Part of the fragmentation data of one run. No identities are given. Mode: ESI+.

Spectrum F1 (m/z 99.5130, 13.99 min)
Mass | intensity
78.9987 | 14
88.0049 | 74
89.0027 | 15
97.0106 | 100
97.9533 | 5
98.0060 | 21

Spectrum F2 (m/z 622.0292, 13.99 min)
Mass | intensity
149.9464 | 4
156.1153 | 4
162.1425 | 3
165.9438 | 6
181.9732 | 4
184.0780 | 3
198.0816 | 3
208.9641 | 4
241.9417 | 4
246.9854 | 3
247.1392 | 4
247.9406 | 5
249.9324 | 3
253.8610 | 4
261.3203 | 4
267.9417 | 3
282.2858 | 3
284.8161 | 4
287.9470 | 4
289.9496 | 4
290.9290 | 4
311.9460 | 3
331.9544 | 4
413.9756 | 5
455.1991 | 3
464.3240 | 4
475.9970 | 4
477.9858 | 6
511.2623 | 3
540.0117 | 15
568.3444 | 4
573.0632 | 4
619.3888 | 7
620.4189 | 5
620.4608 | 3
622.0300 | 100

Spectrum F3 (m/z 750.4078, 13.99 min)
Mass | intensity
81.0697 | 3
147.1198 | 4
179.0714 | 3
184.0727 | 27
203.0618 | 3
209.0802 | 3
219.0984 | 4
301.0358 | 3
317.0646 | 4
331.1394 | 4
333.0701 | 5
385.2702 | 12
386.2864 | 3
387.2054 | 5
471.1542 | 9
473.1491 | 5
489.1790 | 5
490.1777 | 4
521.2104 | 5
637.2921 | 4
640.2968 | 3
653.3152 | 5
693.3451 | 13
694.3510 | 8
695.3383 | 6
695.3766 | 3
705.5355 | 3
709.2939 | 3
709.3815 | 100
710.3862 | 51
711.3810 | 62
712.3890 | 23
747.4918 | 3
748.5220 | 7
748.6002 | 6

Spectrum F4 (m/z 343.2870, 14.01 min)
Mass | intensity
79.0474 | 5
93.0705 | 4
123.0813 | 6
125.0043 | 10
127.0592 | 4
128.9606 | 5
133.9310 | 5
137.0554 | 10
139.0773 | 4
147.1041 | 6
162.9103 | 6
181.0823 | 9
183.0702 | 7
184.0742 | 100
185.0808 | 4
191.0040 | 6
195.0946 | 5
197.0756 | 4
203.0782 | 6
209.0866 | 11
209.9025 | 6
224.1401 | 9
227.0809 | 6
234.8986 | 6
237.8984 | 8
238.2411 | 5
243.8782 | 6
244.9086 | 10
247.2404 | 4
256.2651 | 17
263.2310 | 6
264.2340 | 5
264.2699 | 47
265.2712 | 11
341.1955 | 9
341.2674 | 6

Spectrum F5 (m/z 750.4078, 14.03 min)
Mass | intensity
184.0755 | 11
219.0960 | 4
331.1454 | 8
385.2721 | 5
387.2122 | 4
431.1103 | 3
471.1476 | 4
473.1495 | 7
487.1819 | 7
489.1819 | 4
505.2015 | 3
547.4553 | 3
679.3183 | 3
693.3528 | 16
694.3585 | 7
695.3478 | 9
696.3531 | 8
709.3837 | 100
710.3853 | 45
711.3794 | 50
712.3799 | 17
748.5380 | 4

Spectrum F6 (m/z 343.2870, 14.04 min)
Mass | intensity
93.0720 | 3
96.0827 | 4
124.1174 | 4
125.0003 | 9
134.9890 | 3
139.0684 | 4
163.0733 | 4
166.0725 | 4
167.0773 | 3
179.0679 | 3
184.0742 | 100
184.9888 | 5
185.0797 | 6
188.0799 | 3
235.9012 | 4
236.1735 | 3
239.8831 | 4
257.2814 | 4
264.2701 | 42
265.2776 | 10
278.9073 | 4
280.8984 | 3
283.1112 | 5
323.2757 | 4
325.2021 | 4
341.1630 | 6
341.2753 | 3

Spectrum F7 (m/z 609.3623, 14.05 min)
Mass | intensity
95.0872 | 1
101.0705 | 1
135.1179 | 1
137.0561 | 1
137.1320 | 1
155.0305 | 1
169.0203 | 1
179.0369 | 1
184.0757 | 2
188.0333 | 1
190.9058 | 1
193.0138 | 2
216.0988 | 1
227.1288 | 2
230.0462 | 1
248.0666 | 1
250.1133 | 1
253.1414 | 2
256.0269 | 2
271.1502 | 2
287.1107 | 3
287.1498 | 1
315.1793 | 1
325.0292 | 2
341.3198 | 2
342.3216 | 1
363.1271 | 2
375.1594 | 2
403.1968 | 2
423.2188 | 2
448.1848 | 2
459.3313 | 2
497.2257 | 1
554.3666 | 2
607.2680 | 1
609.3624 | 100

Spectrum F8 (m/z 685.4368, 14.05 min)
Mass | intensity
87.0536 | 7
118.0878 | 8
123.0795 | 8
143.0521 | 7
184.0728 | 42
187.0777 | 6
193.0857 | 6
195.0972 | 7
203.0964 | 6
219.1170 | 7
221.1611 | 8
228.1646 | 7
250.2574 | 10
269.0210 | 6
285.0064 | 7
295.0287 | 10
311.1446 | 7
324.2118 | 10
349.2214 | 8
358.8174 | 6
368.1736 | 6
387.2837 | 6
388.9908 | 7
413.2028 | 6
518.1702 | 7
525.2857 | 7
583.5528 | 7
639.9878 | 7
653.3188 | 7
665.4434 | 6
681.9846 | 6
682.5602 | 7
683.0257 | 7
683.5125 | 7
683.6232 | 10
685.4373 | 100

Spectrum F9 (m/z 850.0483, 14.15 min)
Mass | intensity
104.1058 | 5
146.9822 | 4
184.0738 | 49
227.9245 | 4
236.9597 | 4
246.9230 | 4
248.9169 | 5
266.9245 | 3
299.9234 | 5
305.9727 | 4
431.9529 | 4
583.9750 | 4
665.5063 | 6
667.5269 | 3
675.9780 | 5
696.0165 | 4
808.0018 | 100
809.0021 | 23
810.0209 | 4
834.6131 | 6
850.0554 | 10

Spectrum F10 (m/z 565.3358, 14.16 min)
Mass | intensity
93.0691 | 1
121.1014 | 2
123.0785 | 1
128.9728 | 1
137.0578 | 1
137.1350 | 1
138.0492 | 1
139.0719 | 1
155.0315 | 3
166.0949 | 2
190.8955 | 1
199.0595 | 3
206.1290 | 2
209.1117 | 1
216.0615 | 2
221.0817 | 2
237.0928 | 1
281.1137 | 2
281.2938 | 2
282.2802 | 13
299.3127 | 2
309.3268 | 7
310.3115 | 10
311.3090 | 2
312.3169 | 1
337.1694 | 2
340.1552 | 1
367.2057 | 2
445.0550 | 2
447.2426 | 2
500.8636 | 1
522.3381 | 1
529.4962 | 1
562.3107 | 2
563.3058 | 1
565.3376 | 100

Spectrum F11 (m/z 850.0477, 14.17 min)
Mass | intensity
184.0742 | 28
227.9260 | 5
655.9739 | 6
665.5087 | 7
667.5289 | 4
675.9803 | 7
789.5044 | 4
807.9982 | 100
809.0098 | 17
810.0048 | 5
832.5833 | 5
834.5990 | 8
835.5936 | 4
850.0510 | 14

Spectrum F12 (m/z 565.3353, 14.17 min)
Mass | intensity
99.0443 | 2
167.1421 | 2
171.1035 | 1
185.0656 | 2
195.0625 | 2
199.0994 | 2
209.1145 | 2
231.1373 | 2
247.0644 | 2
255.2523 | 1
267.1281 | 2
271.1181 | 2
271.1546 | 2
275.1668 | 2
280.1606 | 2
282.2762 | 11
292.1575 | 1
295.1159 | 2
299.3037 | 3
306.0341 | 1
309.3269 | 4
310.3112 | 8
311.3165 | 4
324.6991 | 1
327.3402 | 4
393.1950 | 2
397.2220 | 2
411.7498 | 2
442.2574 | 2
489.7327 | 2
505.2823 | 1
543.3073 | 2
562.3367 | 2
563.2708 | 1
563.3133 | 2
565.3364 | 100

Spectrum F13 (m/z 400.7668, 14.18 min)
Mass | intensity
83.0519 | 9
109.0326 | 9
123.0413 | 13
168.0083 | 9
184.0735 | 100
197.0441 | 9
199.0442 | 8
199.0805 | 11
210.0750 | 11
213.0674 | 10
233.0612 | 10
237.0732 | 9
284.0436 | 9
293.1572 | 19
294.1577 | 17
295.1569 | 9
300.1613 | 13
300.1844 | 9
314.1818 | 9
371.2529 | 24
371.7494 | 11
372.2425 | 9
379.7415 | 10
380.2567 | 30
380.7551 | 34
381.2494 | 15
385.7317 | 12
388.7589 | 17
389.2572 | 59
389.7646 | 22
390.2548 | 18
390.7568 | 23
391.2581 | 12
391.7651 | 18
398.2639 | 10
399.1987 | 9

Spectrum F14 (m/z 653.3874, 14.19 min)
Mass | intensity
82.9487 | 1
99.0801 | 1
127.0676 | 1
135.0820 | 1
140.0946 | 1
141.0474 | 1
155.0364 | 2
155.0696 | 1
157.1247 | 1
170.0531 | 1
181.0854 | 1
185.0126 | 2
194.0830 | 1
199.0602 | 1
207.1022 | 2
227.1202 | 1
237.8867 | 1
239.2353 | 1
264.2698 | 1
293.1421 | 1
348.1713 | 1
349.1598 | 1
351.2058 | 1
369.1855 | 1
376.1917 | 2
393.2688 | 1
410.0417 | 1
483.2818 | 1
489.0183 | 1
499.3096 | 1
541.2474 | 1
572.6200 | 1
574.3231 | 1
581.2933 | 3
650.4481 | 1
653.3871 | 100

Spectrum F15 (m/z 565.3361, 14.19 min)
Mass | intensity
80.0287 | 2
116.0722 | 2
137.0088 | 2
179.1006 | 2
185.0761 | 2
193.0517 | 2
193.0877 | 2
207.0655 | 2
231.0137 | 2
264.2155 | 2
275.1132 | 1
281.3209 | 2
282.2824 | 17
283.2853 | 4
293.1813 | 3
299.1029 | 1
299.3064 | 4
300.3086 | 2
309.3226 | 3
310.3106 | 16
311.3109 | 6
327.3341 | 4
337.1656 | 2
342.9704 | 2
360.3004 | 1
383.0128 | 2
407.2339 | 2
453.2115 | 2
495.3606 | 2
500.7687 | 2
519.3185 | 2
522.0110 | 2
562.3634 | 2
562.4081 | 2
563.0214 | 2
565.3350 | 100

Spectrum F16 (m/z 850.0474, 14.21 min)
Mass | intensity
124.9991 | 4
146.9816 | 5
184.0739 | 37
185.9487 | 4
227.9301 | 7
245.9373 | 9
247.9348 | 3
319.9349 | 3
492.2041 | 3
543.9779 | 5
584.9872 | 3
665.4980 | 6
675.9782 | 9
789.4905 | 6
808.0026 | 100
808.9981 | 24
834.6027 | 6
850.0500 | 15

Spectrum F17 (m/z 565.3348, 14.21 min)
Mass | intensity
105.0678 | 1
118.0765 | 1
123.0436 | 2
140.1181 | 1
161.0787 | 2
164.0972 | 1
167.1063 | 1
197.0786 | 2
209.1143 | 2
229.0678 | 2
234.0369 | 1
237.1133 | 1
243.1175 | 1
267.1274 | 1
279.1176 | 1
282.2824 | 6
283.2792 | 4
296.9207 | 1
299.3112 | 2
302.1329 | 1
307.1470 | 2
310.3089 | 6
311.3119 | 2
315.1514 | 1
338.2362 | 1
356.9170 | 2
391.2032 | 1
401.1372 | 1
405.2451 | 1
517.3047 | 1
522.5395 | 1
542.3085 | 2
562.4014 | 2
563.2379 | 2
563.3066 | 1
565.3365 | 100

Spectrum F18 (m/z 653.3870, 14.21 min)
Mass | intensity
99.0833 | 2
127.0437 | 2
138.1211 | 2
139.0364 | 3
141.0516 | 3
151.0713 | 2
181.0853 | 2
183.1023 | 2
199.0523 | 4
200.9995 | 2
223.8760 | 2
234.1795 | 2
235.1384 | 3
251.2367 | 2
253.1393 | 2
267.7695 | 2
271.1152 | 2
301.1696 | 2
316.1423 | 2
363.1307 | 2
375.2030 | 2
377.1768 | 3
404.0567 | 2
434.1554 | 2
447.2444 | 2
448.2791 | 2
481.8044 | 2
483.2596 | 2
490.5125 | 2
541.2492 | 2
605.4421 | 2
607.3833 | 2
614.2744 | 2
650.4316 | 3
651.3268 | 2
653.3873 | 100

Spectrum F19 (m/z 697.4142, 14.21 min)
Mass | intensity
125.0009 | 16
184.0740 | 100
190.9014 | 4
697.4155 | 68

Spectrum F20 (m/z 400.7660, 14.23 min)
Mass | intensity
82.9462 | 11
83.0836 | 10
86.0951 | 10
115.9651 | 10
116.9602 | 11
123.0429 | 30
123.0786 | 9
141.0007 | 10
180.0187 | 10
184.0108 | 12
184.0742 | 100
195.9924 | 11
200.0525 | 9
203.0328 | 10
205.9912 | 10
207.1031 | 10
216.0639 | 14
225.9920 | 10
239.0158 | 11
241.9911 | 9
256.2648 | 10
263.2586 | 10
273.0011 | 11
280.1451 | 11
302.1608 | 15
323.8139 | 10
371.2551 | 15
371.7403 | 13
378.9837 | 13
389.2567 | 59
389.7614 | 11
390.2502 | 18
390.7563 | 13
391.7123 | 13
398.2026 | 11
399.2582 | 10

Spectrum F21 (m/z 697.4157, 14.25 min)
Mass | intensity
125.0013 | 17
184.0739 | 100
697.4131 | 67

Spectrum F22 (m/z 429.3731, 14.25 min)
Mass | intensity
98.0555 | 9
121.0636 | 9
137.0553 | 10
139.0745 | 10
145.1098 | 10
149.0963 | 17
161.9441 | 9
165.0924 | 74
177.1352 | 10
185.0663 | 10
187.1561 | 12
191.1047 | 28
197.0411 | 13
197.1134 | 9
201.1376 | 15
205.1209 | 31
213.1074 | 11
214.1353 | 9
215.1423 | 18
226.9558 | 10
237.1021 | 9
259.2161 | 12
269.2092 | 12
275.2021 | 10
283.1186 | 11
289.2224 | 10
313.2731 | 14
322.8798 | 12
339.1694 | 10
364.7571 | 15
389.2470 | 15
423.2747 | 11
427.2020 | 21
427.2219 | 25
427.3034 | 69
429.3690 | 100

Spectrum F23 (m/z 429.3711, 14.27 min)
Mass | intensity
86.0993 | 14
93.0732 | 14
122.0735 | 17
124.0836 | 12
137.0571 | 13
139.0779 | 11
147.0129 | 15
149.1005 | 18
159.1186 | 14
163.1141 | 15
165.0930 | 100
177.0903 | 18
184.0752 | 22
187.0051 | 11
189.0200 | 12
190.0998 | 13
190.9047 | 20
203.9566 | 13
205.1220 | 13
235.1335 | 13
237.1102 | 15
263.0138 | 12
266.8973 | 16
267.1534 | 14
277.2188 | 11
323.1251 | 16
343.9286 | 13
354.3353 | 12
369.2666 | 12
372.1662 | 17
375.2158 | 12
410.7146 | 15
413.3755 | 19
427.1501 | 14
427.3077 | 46
429.3699 | 87

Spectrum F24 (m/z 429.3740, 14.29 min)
Mass | intensity
83.0811 | 8
86.0949 | 9
101.0704 | 9
119.0841 | 7
121.0634 | 8
164.0838 | 8
165.0962 | 31
166.1019 | 17
174.1071 | 8
177.0909 | 17
184.0692 | 13
186.1362 | 8
189.1267 | 7
190.9023 | 8
203.0359 | 7
205.1215 | 18
211.1468 | 7
222.1240 | 7
224.0314 | 7
227.1186 | 8
228.1590 | 7
243.0810 | 7
253.1465 | 9
263.8382 | 7
266.1717 | 7
274.2065 | 8
303.2495 | 7
322.1407 | 7
350.2353 | 9
352.1853 | 7
364.2660 | 7
377.1920 | 10
418.0773 | 9
427.2469 | 22
427.3033 | 24
429.3743 | 100

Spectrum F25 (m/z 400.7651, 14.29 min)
Mass | intensity
86.0948 | 19
104.0925 | 14
124.0459 | 13
143.0703 | 12
155.0083 | 21
180.9922 | 14
184.0748 | 100
190.9050 | 20
193.1575 | 13
197.9442 | 15
200.0076 | 14
210.0459 | 33
219.9993 | 13
220.0199 | 13
254.1461 | 13
258.0041 | 12
260.0046 | 21
267.1205 | 13
269.1356 | 14
284.9952 | 16
293.1579 | 15
316.1597 | 12
318.2561 | 12
322.6977 | 16
359.8333 | 15
371.2538 | 30
371.7770 | 16
372.2451 | 18
376.2181 | 12
387.7672 | 21
389.1913 | 13
389.2604 | 24
389.7636 | 37
390.2519 | 48
398.2966 | 23
398.7640 | 17

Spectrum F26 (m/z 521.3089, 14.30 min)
Mass | intensity
80.0276 | 3
97.1056 | 2
101.0768 | 2
121.0628 | 3
135.0788 | 2
139.0737 | 3
157.0848 | 2
184.0747 | 4
185.0216 | 2
194.1243 | 2
225.0685 | 2
228.1258 | 2
239.0816 | 2
263.1131 | 2
293.1768 | 2
299.0628 | 5
299.1127 | 1
311.1849 | 2
314.7598 | 2
331.7104 | 2
344.1668 | 2
346.3254 | 2
352.1618 | 1
353.0994 | 2
360.0335 | 3
371.1599 | 2
400.9653 | 2
415.0466 | 3
418.0424 | 2
422.9948 | 3
435.4539 | 2
436.1618 | 2
503.4850 | 2
519.2228 | 2
519.3091 | 2
521.3101 | 100

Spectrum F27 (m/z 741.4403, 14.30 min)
Mass | intensity
119.9514 | 2
121.1022 | 3
123.1164 | 3
165.1632 | 3
184.0691 | 5
193.0819 | 3
195.1008 | 3
203.1813 | 3
208.9296 | 2
227.0837 | 3
228.1236 | 3
239.0942 | 3
270.1389 | 3
272.1236 | 3
296.1894 | 3
311.1467 | 3
316.1420 | 2
316.1971 | 2
319.1750 | 2
326.1661 | 2
331.1353 | 2
369.3483 | 3
372.1497 | 2
433.2325 | 2
463.2243 | 4
471.2592 | 2
479.2718 | 2
507.2444 | 2
598.4806 | 2
601.5200 | 9
669.3563 | 2
695.4580 | 3
713.1197 | 4
737.4150 | 2
738.4929 | 8
741.4421 | 100

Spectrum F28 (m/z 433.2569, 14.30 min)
Mass | intensity
120.9934 | 6
122.9740 | 6
127.0708 | 5
131.0677 | 6
148.0169 | 5
149.0940 | 4
151.0769 | 5
169.0158 | 7
184.0766 | 13
185.0777 | 5
187.0804 | 6
190.9034 | 5
211.0989 | 6
216.0481 | 5
218.0564 | 5
221.0031 | 4
229.9460 | 5
235.0764 | 6
240.0668 | 6
248.0400 | 7
262.9744 | 5
265.0278 | 6
274.2619 | 5
279.1955 | 6
352.7083 | 4
353.6796 | 7
361.1509 | 5
371.9533 | 5
377.2295 | 5
390.2717 | 7
390.7621 | 7
403.7802 | 5
410.2593 | 6
431.2307 | 9
431.3531 | 4
433.2585 | 100

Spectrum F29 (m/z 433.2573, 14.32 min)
Mass | intensity
113.0592 | 5
123.0840 | 4
129.0026 | 4
137.0596 | 3
147.0660 | 4
147.1154 | 4
148.0561 | 4
151.0224 | 4
161.1016 | 4
169.0239 | 4
174.9883 | 4
181.0788 | 3
183.0633 | 4
184.0582 | 5
184.0763 | 5
192.9838 | 3
199.9982 | 5
201.0071 | 4
206.9930 | 5
211.1338 | 5
227.0420 | 6
232.0373 | 5
241.9806 | 4
243.0725 | 3
261.1356 | 5
265.1094 | 4
287.1069 | 4
313.2878 | 4
313.9774 | 4
317.1774 | 4
319.2270 | 5
404.3488 | 4
412.7951 | 5
430.3831 | 6
431.1877 | 9
433.2566 | 100

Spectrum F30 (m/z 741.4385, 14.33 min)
Mass | intensity
83.0850 | 2
121.0620 | 2
147.0676 | 4
155.0312 | 3
175.1501 | 2
184.0747 | 19
199.0541 | 2
199.0946 | 4
214.1133 | 2
239.0212 | 2
265.2472 | 3
271.1523 | 2
306.2773 | 4
313.2555 | 2
325.9350 | 2
331.1401 | 3
341.1955 | 3
356.0750 | 2
369.3563 | 5
377.1968 | 3
384.2895 | 2
433.2840 | 3
453.2131 | 2
462.3178 | 2
488.8038 | 2
492.2387 | 2
532.6842 | 2
578.0832 | 2
601.5155 | 14
602.5233 | 5
602.5507 | 5
696.4324 | 3
737.4933 | 3
739.5026 | 3
739.5749 | 3
741.4430 | 100

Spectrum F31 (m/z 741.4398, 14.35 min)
Mass | intensity
81.0688 | 3
150.1048 | 2
164.0134 | 2
170.0864 | 2
177.0916 | 2
184.0739 | 9
185.0765 | 5
233.1579 | 2
237.0639 | 2
243.0871 | 2
267.1297 | 2
271.1238 | 2
287.0031 | 2
317.1602 | 2
337.2152 | 2
383.2025 | 2
440.9397 | 2
443.2596 | 2
460.2495 | 2
487.2034 | 2
491.2495 | 3
569.5720 | 2
599.5231 | 4
601.5176 | 9
601.6469 | 2
602.5341 | 4
621.9283 | 2
661.4315 | 2
669.3411 | 3
695.4368 | 3
703.4631 | 2
738.5210 | 4
739.3675 | 2
739.5278 | 2
739.6872 | 2
741.4396 | 100

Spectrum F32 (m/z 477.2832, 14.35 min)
Mass | intensity
80.9502 | 4
82.9451 | 2
83.0896 | 3
89.0593 | 2
97.0663 | 2
99.0445 | 5
101.0554 | 2
116.0831 | 2
155.0311 | 2
165.9124 | 2
195.0957 | 3
197.0739 | 4
211.0942 | 2
219.0139 | 3
221.1162 | 3
241.1073 | 2
251.0866 | 3
255.1185 | 2
283.0570 | 2
283.1092 | 2
325.1254 | 2
325.1742 | 4
347.1803 | 2
355.3452 | 2
362.2585 | 2
363.1817 | 3
387.9252 | 2
417.2197 | 2
417.3285 | 2
419.1952 | 2
419.2491 | 2
429.1585 | 2
429.2984 | 2
475.2803 | 3
475.4051 | 4
477.2805 | 100

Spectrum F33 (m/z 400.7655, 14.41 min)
Mass | intensity
86.0961 | 11
137.1035 | 18
157.0907 | 11
163.0088 | 10
166.0128 | 9
172.0057 | 10
175.0320 | 9
184.0748 | 100
190.9014 | 16
197.1112 | 12
202.0323 | 10
203.0395 | 10
208.0442 | 12
215.1746 | 10
222.0463 | 9
232.0301 | 10
252.1009 | 12
266.1329 | 22
267.2878 | 10
280.1175 | 19
293.0993 | 9
294.1716 | 21
300.0267 | 11
304.1490 | 11
318.1955 | 11
341.1575 | 11
352.8563 | 14
371.7536 | 10
372.2462 | 9
378.9753 | 11
380.2512 | 19
380.3021 | 10
381.2482 | 14
389.2558 | 33
389.7521 | 17
399.2286 | 9

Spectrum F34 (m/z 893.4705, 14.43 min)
Mass | intensity
104.1072 | 13
119.0478 | 14
146.9810 | 14
184.0717 | 22
198.0502 | 16
209.0023 | 14
227.1821 | 14
264.2629 | 14
281.0513 | 13
295.9656 | 16
299.8922 | 14
305.8544 | 17
305.9881 | 20
328.1624 | 14
355.0692 | 23
386.7623 | 19
430.0706 | 14
463.2590 | 17
502.3452 | 25
542.4874 | 62
543.4193 | 18
553.3837 | 14
555.3247 | 13
645.4883 | 19
651.5411 | 13
666.4732 | 31
667.4811 | 15
723.6133 | 13
725.5453 | 100
726.5591 | 75
727.5562 | 19
741.4499 | 16
835.6872 | 21
883.3524 | 26
889.4557 | 27
890.4702 | 16

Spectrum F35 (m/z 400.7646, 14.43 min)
Mass | intensity
81.0687 | 18
98.9857 | 21
99.0439 | 15
105.0721 | 17
115.9673 | 17
154.0930 | 16
156.9802 | 15
168.0225 | 15
168.9930 | 19
172.9093 | 18
178.1657 | 16
184.0737 | 100
185.0459 | 19
194.1534 | 18
195.0320 | 20
230.0646 | 18
256.2016 | 21
271.1759 | 26
272.1223 | 15
279.1982 | 18
290.0948 | 16
294.1593 | 40
312.1882 | 16
371.2498 | 50
371.4413 | 22
374.1699 | 21
380.2513 | 35
380.7496 | 20
387.6610 | 15
389.2586 | 85
389.7639 | 26
390.1157 | 20
390.2539 | 25
390.7572 | 31
398.2348 | 20
399.2012 | 43

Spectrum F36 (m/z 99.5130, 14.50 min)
Mass | intensity
87.0042 | 9
88.0072 | 51
89.0021 | 18
97.0105 | 100
97.9535 | 7
98.0066 | 34

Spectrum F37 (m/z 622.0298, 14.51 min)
Mass | intensity
110.8979 | 4
142.0457 | 4
165.0935 | 5
227.9357 | 7
236.2414 | 5
243.9459 | 7
246.9307 | 4
247.9376 | 5
248.8948 | 4
263.9475 | 4
264.2624 | 10
267.9392 | 6
269.9326 | 9
269.9979 | 6
275.1592 | 4
289.9425 | 7
343.7868 | 3
383.1367 | 3
393.9545 | 5
415.9596 | 5
417.2122 | 4
425.1480 | 4
439.9321 | 6
455.9892 | 7
477.9892 | 10
482.9667 | 4
538.5034 | 3
540.0106 | 14
540.9965 | 6
560.5234 | 3
575.9850 | 4
589.3069 | 4
604.5992 | 12
605.6056 | 8
619.4023 | 9
622.0261 | 100

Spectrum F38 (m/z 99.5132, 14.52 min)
Mass | intensity
79.0023 | 22
79.9933 | 14
80.9371 | 13
88.0042 | 74
89.0021 | 24
97.0096 | 100
98.0071 | 21

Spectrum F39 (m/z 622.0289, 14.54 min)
Mass | intensity
147.0228 | 3
147.0940 | 3
153.0519 | 4
164.0739 | 3
168.1060 | 3
170.9692 | 3
176.0180 | 3
225.9306 | 3
228.9777 | 4
236.2228 | 4
236.2475 | 8
237.2456 | 3
246.9185 | 5
264.2733 | 4
271.1078 | 6
282.2819 | 8
282.9285 | 4
337.3549 | 3
360.1959 | 3
370.0902 | 4
373.9677 | 3
377.1846 | 3
391.1995 | 3
393.9797 | 6
435.9871 | 3
537.5424 | 4
540.0057 | 18
559.5125 | 4
560.5237 | 3
586.6270 | 3
599.0297 | 3
604.6170 | 15
619.2965 | 4
619.3717 | 6
620.3385 | 4
622.0280 | 100

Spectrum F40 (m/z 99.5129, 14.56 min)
Mass | intensity
76.9354 | 9
78.9983 | 18
88.0047 | 50
97.0099 | 100

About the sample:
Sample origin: Homo sapiens
MS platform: maXis 4G
Preparation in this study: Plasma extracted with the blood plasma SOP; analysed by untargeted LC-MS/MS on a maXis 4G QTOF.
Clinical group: healthy
Material: blood plasma
Title: Nobel twin study blood plasma
